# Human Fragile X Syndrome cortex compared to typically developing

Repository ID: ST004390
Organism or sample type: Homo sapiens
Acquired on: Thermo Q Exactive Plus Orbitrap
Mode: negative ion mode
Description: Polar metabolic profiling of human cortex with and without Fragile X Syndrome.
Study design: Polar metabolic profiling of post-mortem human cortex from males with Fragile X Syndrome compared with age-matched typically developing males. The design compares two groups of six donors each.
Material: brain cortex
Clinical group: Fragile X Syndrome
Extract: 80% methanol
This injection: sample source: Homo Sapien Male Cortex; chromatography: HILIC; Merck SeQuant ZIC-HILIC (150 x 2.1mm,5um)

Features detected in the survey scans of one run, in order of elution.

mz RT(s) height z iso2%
191.057 936 4.0e4 - -
89.013 936 4.0e4 - -
158.046 936 4.0e4 - -
135.030 936 3.9e4 - -
213.089 936 3.9e4 - -
243.100 936 3.6e4 - -
140.045 936 3.6e4 - -
127.050 936 3.5e4 - -
204.088 936 3.4e4 - -
193.072 936 3.0e4 - -
229.084 936 2.9e4 - -
134.894 940 3.3e4 - -
94.992 942 2.3e5 - -
117.927 942 2.2e5 - -
133.040 942 7.1e4 - -
121.028 943 2.9e5 - -
78.958 945 1.5e5 - -
158.035 945 3.5e4 - -
210.078 945 3.4e4 - -
174.066 945 3.4e4 - -
148.051 946 1.9e5 - -
131.035 946 1.6e5 - -
162.066 946 8.6e4 - -
160.051 946 7.4e4 - -
116.024 946 4.9e4 - -
214.073 946 4.8e4 - -
97.039 946 4.5e4 - -
184.062 946 3.8e4 - -
190.073 946 3.8e4 - -
112.039 946 3.4e4 - -
113.060 946 2.8e4 - -
83.024 947 2.8e5 - -
145.051 947 2.5e5 - -
136.051 947 1.9e5 - -
163.062 947 1.5e5 - -
82.028 947 1.5e5 - -
82.040 947 1.0e5 - -
149.046 947 9.1e4 - -
186.078 947 9.1e4 - -
123.055 947 9.0e4 - -
81.044 947 8.6e4 - -
187.062 947 8.4e4 - -
110.035 947 8.1e4 - -
125.035 947 7.8e4 - -
124.050 947 7.5e4 - -
93.008 947 7.3e4 - -
144.056 947 6.7e4 - -
99.019 947 5.2e4 - -
139.050 947 5.0e4 - -
205.073 947 4.7e4 - -
86.023 947 4.5e4 - -
150.030 947 4.5e4 - -
152.046 947 4.5e4 - -
158.046 947 3.9e4 - -
134.071 947 3.5e4 - -
108.055 947 3.5e4 - -
140.046 947 3.0e4 - -
178.061 947 3.0e4 - -
196.062 947 3.0e4 - -
138.030 947 2.8e4 - -
113.034 949 3.5e4 - -
94.992 950 2.4e5 - -
117.927 952 3.0e5 - -
128.034 952 2.5e5 - -
90.970 953 2.2e5 - -
129.091 956 2.0e5 - -
87.044 956 1.1e5 - -
131.035 956 1.1e5 - -
74.023 958 1.0e5 - -
164.046 958 3.9e4 - -
191.057 958 3.5e4 - -
205.073 958 3.0e4 - -
143.107 962 2.7e5 - -
154.959 962 7.9e4 - -
199.097 962 3.1e4 - -
121.028 964 3.0e5 - -
116.071 965 2.8e5 - -
78.958 965 1.3e5 - -
145.051 966 2.3e5 - -
152.046 966 3.9e4 - -
150.030 966 3.8e4 - -
198.078 966 3.5e4 - -
178.061 966 3.5e4 - -
161.082 966 3.3e4 - -
134.071 966 3.2e4 - -
194.895 966 3.0e4 - -
174.066 966 2.8e4 - -
78.958 969 1.6e5 - -
96.968 969 1.5e5 - -
99.925 969 8.2e4 - -
194.914 969 3.0e4 - -
131.035 971 5.3e4 - -
90.970 972 2.1e5 - -
116.071 975 2.7e5 1 -
94.992 977 2.7e5 - -
128.034 977 2.3e5 - -
90.970 981 2.0e5 - -
194.896 983 3.2e4 - -
145.051 984 1.2e5 - -
122.035 984 1.0e5 - -
136.051 984 9.9e4 - -
163.061 984 8.2e4 - -
157.051 984 6.1e4 - -
121.051 984 5.7e4 - -
133.051 984 5.3e4 - -
127.050 984 3.5e4 - -
96.968 987 1.6e5 - -
